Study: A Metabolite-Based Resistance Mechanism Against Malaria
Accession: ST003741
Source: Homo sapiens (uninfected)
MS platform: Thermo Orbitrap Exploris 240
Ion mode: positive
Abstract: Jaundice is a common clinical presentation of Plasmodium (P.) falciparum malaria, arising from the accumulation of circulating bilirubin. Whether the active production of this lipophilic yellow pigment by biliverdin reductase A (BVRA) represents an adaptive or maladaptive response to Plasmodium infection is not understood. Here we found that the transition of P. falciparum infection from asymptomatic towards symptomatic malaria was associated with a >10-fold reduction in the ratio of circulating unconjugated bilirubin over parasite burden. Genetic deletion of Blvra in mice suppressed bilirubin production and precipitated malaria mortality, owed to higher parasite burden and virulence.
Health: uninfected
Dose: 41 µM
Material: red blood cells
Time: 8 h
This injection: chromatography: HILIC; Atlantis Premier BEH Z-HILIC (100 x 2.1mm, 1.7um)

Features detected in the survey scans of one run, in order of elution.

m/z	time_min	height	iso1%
701.5579	0.92	6.4e4	-
89.0595	0.93	5.4e5	-
133.0857	0.93	5.1e5	-
198.1597	0.93	5.0e5	-
190.9790	0.93	5.0e5	-
201.1382	0.93	4.9e5	15
177.1118	0.93	4.1e5	-
192.9759	0.93	2.8e5	-
258.1695	0.93	2.8e5	-
186.9806	0.93	2.7e5	-
125.1071	0.93	2.5e5	-
202.1798	0.93	2.2e5	-
139.1227	0.93	1.8e5	-
187.1438	0.93	1.8e5	-
122.0962	0.93	1.7e5	-
130.0860	0.93	1.5e5	-
215.1249	0.93	1.4e5	-
203.1081	0.93	1.4e5	-
794.4411	0.93	1.3e5	-
210.1344	0.93	9.6e4	-
140.9954	0.93	8.6e4	-
346.2217	0.93	7.5e4	-
184.1441	0.95	3.1e5	-
185.9830	0.95	3.0e5	-
225.1263	0.95	9.7e4	-
138.0911	0.95	7.1e4	-
97.0758	0.97	2.9e5	-
100.1118	0.97	2.8e5	-
118.1224	0.97	9.5e4	-
86.0962	0.97	8.1e4	-
98.0710	0.97	7.7e4	-
128.0704	0.97	6.0e4	-
115.0863	0.97	5.8e4	-
118.0860	0.98	3.1e5	-
90.0911	0.98	1.4e5	-
131.1176	0.98	9.4e4	-
73.0759	0.98	6.3e4	-
74.0599	1.01	9.2e4	-
284.1870	1.03	2.4e5	-
243.1824	1.03	7.1e4	-
182.0808	1.04	5.3e5	9
150.0547	1.04	3.2e5	9
283.1905	1.04	6.6e4	-
388.3163	1.11	6.5e4	26
196.1539	1.12	2.5e5	6
240.1609	1.12	1.4e5	-
173.0781	1.14	4.5e5	-
168.1227	1.14	2.7e5	8
189.0520	1.14	1.6e5	-
232.1540	1.14	1.2e5	-
175.0863	1.15	2.1e5	-
146.0598	1.15	5.9e4	-
374.3006	1.17	5.8e4	31
113.1071	1.21	2.7e5	7
375.3211	1.23	2.6e5	23
139.1227	1.23	1.7e5	11
115.1227	1.23	1.6e5	-
88.0755	1.24	3.0e5	6
460.2685	1.27	2.9e5	27
144.9819	1.37	2.8e5	-
146.9801	1.37	1.3e5	-
343.3313	1.37	8.1e4	-
708.5101	1.38	3.7e5	56
310.2219	1.38	1.0e5	-
352.2323	1.38	7.9e4	18
520.3317	1.38	7.3e4	-
130.1587	1.40	4.4e5	-
287.0803	1.40	2.2e5	11
388.2535	1.40	2.2e5	19
432.2795	1.40	1.5e5	21
253.2634	1.40	1.4e5	21
476.3057	1.40	1.3e5	20
228.2682	1.40	1.2e5	-
364.3415	1.40	1.1e5	-
360.3619	1.40	1.0e5	-
196.0965	1.40	8.8e4	-
256.2995	1.40	5.8e4	-
212.0914	1.41	5.0e5	-
344.2273	1.41	4.0e5	13
283.1747	1.41	3.0e5	12
393.1650	1.41	3.0e5	-
347.1595	1.41	2.5e5	-
198.0757	1.41	2.4e5	-
328.2324	1.41	2.4e5	13
450.3570	1.41	1.9e5	-
214.2526	1.41	9.4e4	-
230.1019	1.41	8.1e4	-
421.1598	1.41	6.0e4	-
540.4461	1.41	6.0e4	-
318.2997	1.43	4.0e5	20
315.1334	1.43	4.0e5	19
170.1172	1.43	3.8e5	-
167.1540	1.43	3.8e5	-
654.1313	1.43	2.8e5	37
261.1304	1.43	2.7e5	-
277.1043	1.43	2.5e5	-
188.1278	1.43	2.3e5	-
619.1624	1.43	1.8e5	52
370.2946	1.43	1.4e5	-
242.1019	1.43	1.3e5	-
344.2788	1.43	1.0e5	-
328.2130	1.43	8.0e4	-
528.2331	1.43	8.0e4	-
333.1440	1.43	7.8e4	-
296.2062	1.43	6.1e4	-
269.2583	1.43	5.8e4	-
182.1900	1.44	9.1e4	-
177.1116	1.44	9.0e4	-
217.1043	1.46	5.7e5	9
284.1871	1.46	5.6e5	9
233.0782	1.46	4.9e5	-
89.0595	1.46	1.7e5	-
133.0857	1.46	1.7e5	-
283.1906	1.46	1.4e5	-
394.3523	1.46	1.4e5	29
68.4639	1.46	9.6e4	-
261.1112	1.46	6.5e4	-
438.3781	1.48	1.6e5	-
384.2949	1.48	7.5e4	-
298.1855	1.48	6.1e4	-
76.0391	1.49	3.7e5	-
391.1493	1.49	1.6e5	-
556.4410	1.49	7.4e4	-
144.0653	1.51	6.2e4	-
68.5757	1.52	5.0e5	-
690.1081	1.52	1.5e5	-
288.2163	1.52	1.4e5	-
697.2100	1.52	1.3e5	46
380.3364	1.52	1.3e5	-
408.3676	1.52	1.2e5	-
512.4146	1.52	9.7e4	-
404.3112	1.52	8.3e4	-
154.0440	1.52	5.9e4	-
186.2212	1.54	5.1e5	15
669.1783	1.54	3.1e5	35
482.4043	1.54	1.6e5	-
77.1326	1.54	1.5e5	-
341.2427	1.54	1.3e5	-
452.3937	1.54	1.3e5	-
655.2064	1.54	9.9e4	-
570.4564	1.54	8.7e4	28
705.2425	1.54	8.1e4	-
222.1484	1.54	6.5e4	-
317.1489	1.54	6.0e4	-
223.9432	1.54	5.9e4	-
76.0391	1.55	4.0e5	-
286.2007	1.55	3.1e5	-
661.2329	1.55	2.9e5	49
227.2114	1.55	2.7e5	-
90.0547	1.55	2.1e5	-
468.3886	1.55	1.5e5	32
68.2426	1.55	1.5e5	-
68.6873	1.55	1.5e5	-
661.1733	1.55	1.4e5	55
526.4304	1.55	1.4e5	-
803.2958	1.55	1.2e5	50
496.4198	1.55	1.0e5	-
682.1674	1.55	7.6e4	-
698.1418	1.55	7.1e4	-
420.3312	1.55	5.9e4	-
173.0780	1.57	5.8e5	-
63.9975	1.57	5.3e5	-
168.1227	1.57	4.8e5	-
77.1326	1.57	4.2e5	-
243.2062	1.57	3.4e5	-
139.1226	1.57	3.1e5	-
189.0520	1.57	3.0e5	-
379.1491	1.57	3.0e5	-
200.0913	1.57	2.1e5	-
316.2112	1.57	2.0e5	-
697.1889	1.57	1.8e5	-
407.1440	1.57	1.2e5	-
77.2441	1.57	1.2e5	-
815.2588	1.57	1.2e5	-
272.1852	1.57	1.2e5	-
214.1069	1.57	1.1e5	-
675.2116	1.57	1.1e5	-
166.0859	1.57	1.1e5	-
720.2335	1.57	8.9e4	52
363.1542	1.57	8.8e4	-
219.1738	1.57	8.7e4	-
198.0757	1.57	8.1e4	-
288.2528	1.57	7.2e4	-
62.0183	1.57	7.0e4	-
152.0703	1.57	6.9e4	-
210.1115	1.57	6.9e4	-
487.3513	1.58	5.7e5	-
468.3436	1.58	1.4e5	-
120.0475	1.58	1.4e5	-
508.3384	1.58	1.2e5	-
454.3279	1.58	1.0e5	-
521.3417	1.58	1.0e5	-
136.1118	1.58	8.7e4	-
494.3595	1.58	8.3e4	-
511.3577	1.58	8.0e4	-
480.3074	1.58	7.2e4	-
178.1222	1.58	7.1e4	-
70.0650	1.58	5.8e4	-
681.4820	1.58	5.8e4	-
616.2086	1.60	3.0e5	-
